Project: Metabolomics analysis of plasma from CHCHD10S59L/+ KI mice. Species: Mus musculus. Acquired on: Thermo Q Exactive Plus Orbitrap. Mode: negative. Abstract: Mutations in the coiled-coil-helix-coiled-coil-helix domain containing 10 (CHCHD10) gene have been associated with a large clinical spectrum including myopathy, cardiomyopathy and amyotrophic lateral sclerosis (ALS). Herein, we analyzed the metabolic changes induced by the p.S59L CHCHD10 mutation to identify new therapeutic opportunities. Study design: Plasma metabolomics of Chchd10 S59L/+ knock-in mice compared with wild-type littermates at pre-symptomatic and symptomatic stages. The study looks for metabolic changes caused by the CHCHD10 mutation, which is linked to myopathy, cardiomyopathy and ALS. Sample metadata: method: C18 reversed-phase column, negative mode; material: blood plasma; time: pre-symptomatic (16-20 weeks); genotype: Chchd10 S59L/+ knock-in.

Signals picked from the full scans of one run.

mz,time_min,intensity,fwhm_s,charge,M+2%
117.918,12.10,8.6e5,4,-,-
604.327,12.11,2.7e5,6,-,-
341.234,12.11,1.9e5,8,-,-
381.240,12.11,1.8e5,9,1,-
345.132,12.12,2.9e5,2,-,-
280.983,12.12,1.9e5,5,-,-
405.229,12.13,3.5e5,3,1,-
441.250,12.13,2.5e5,4,1,22
375.255,12.14,3.1e5,3,1,-
453.287,12.14,8.8e5,3,1,8
475.268,12.14,5.6e5,3,1,-
543.256,12.14,2.3e5,3,1,-
229.144,12.15,2.4e5,4,-,-
310.239,12.16,2.9e5,3,1,-
118.926,12.16,2.7e5,5,-,-
297.153,12.16,1.1e6,60,-,-
221.154,12.16,3.1e5,3,-,-
471.312,12.16,2.7e5,4,1,-
391.286,12.16,2.0e5,3,-,-
267.197,12.17,2.7e5,6,1,-
383.242,12.17,4.3e5,4,1,-
117.918,12.18,7.5e5,2,-,-
514.285,12.18,2.0e5,5,1,-
451.230,12.18,1.7e5,3,-,-
325.239,12.18,2.0e5,4,-,-
357.229,12.19,9.2e5,3,1,-
255.197,12.19,7.5e5,4,1,-
581.330,12.19,3.0e5,11,-,-
301.239,12.19,4.7e5,5,1,-
415.271,12.19,4.6e5,4,1,-
582.343,12.19,3.9e5,5,1,-
379.211,12.19,2.5e5,4,1,-
309.208,12.20,7.6e5,5,1,-
201.113,12.20,1.9e5,6,-,-
257.212,12.21,1.1e6,4,1,-
325.200,12.21,2.0e5,3,-,-
114.989,12.21,1.9e5,49,-,-
343.995,12.22,5.8e5,1,-,-
241.181,12.22,3.0e5,7,1,-
457.333,12.23,2.5e5,3,1,-
417.229,12.24,6.1e5,3,1,-
342.265,12.26,8.5e5,3,-,-
554.310,12.26,1.8e5,4,1,-
146.960,12.27,5.6e5,9,-,-
171.102,12.27,3.7e5,12,-,-
229.181,12.29,4.0e5,3,1,-
293.213,12.29,2.1e5,6,1,-
117.918,12.30,8.8e5,7,-,-
335.223,12.30,5.7e5,5,1,-
357.208,12.30,2.9e5,3,1,-
256.192,12.30,2.3e5,3,-,-
249.032,12.30,2.1e5,8,-,-
117.918,12.31,9.0e5,1,-,-
102.956,12.31,7.7e5,39,-,-
114.933,12.31,5.1e5,17,-,-
238.932,12.31,2.8e5,56,-,-
118.926,12.32,3.0e5,9,-,-
176.960,12.32,1.9e5,52,-,-
371.244,12.32,9.6e5,3,1,-
393.227,12.32,2.2e5,3,1,-
379.211,12.32,2.1e5,3,1,-
357.229,12.33,6.9e5,3,1,-
295.228,12.33,2.2e5,3,1,-
301.239,12.34,4.5e5,3,1,-
194.924,12.34,2.3e5,140,-,-
117.918,12.34,8.8e5,2,-,-
215.165,12.35,2.0e5,13,-,-
117.918,12.36,9.5e5,6,-,-
648.245,12.36,2.4e5,6,1,-
100.932,12.36,1.8e5,39,-,-
383.242,12.37,3.7e5,3,1,-
393.250,12.37,6.0e5,3,-,-
405.250,12.37,5.6e5,3,1,-
309.207,12.37,5.2e5,4,1,-
175.959,12.37,4.4e5,173,-,-
297.207,12.37,2.4e5,7,1,-
580.257,12.38,6.6e5,6,1,-
192.928,12.38,4.9e5,143,-,-
510.254,12.38,1.8e5,6,-,-
342.265,12.38,8.0e5,3,1,-
242.184,12.38,2.0e5,4,-,-
344.281,12.39,3.4e5,4,1,-
340.250,12.39,2.8e5,5,-,-
445.258,12.40,8.1e5,3,1,-
375.177,12.40,4.5e5,3,1,-
313.181,12.40,3.2e5,2,1,-
581.233,12.40,1.9e5,2,-,-
337.239,12.40,1.7e5,3,-,-
513.245,12.41,3.4e5,3,-,-
310.239,12.42,4.6e5,3,1,-
118.926,12.43,2.9e5,7,-,-
291.161,12.44,4.8e5,5,-,-
328.904,12.44,3.8e5,112,-,-
385.200,12.44,2.7e5,3,1,-
267.197,12.44,2.6e5,5,-,-
555.216,12.45,2.3e5,3,1,-
323.223,12.45,1.7e5,5,1,-
250.145,12.46,1.1e6,3,1,-
311.180,12.47,2.1e5,24,-,-
445.150,12.47,4.7e5,24,-,-
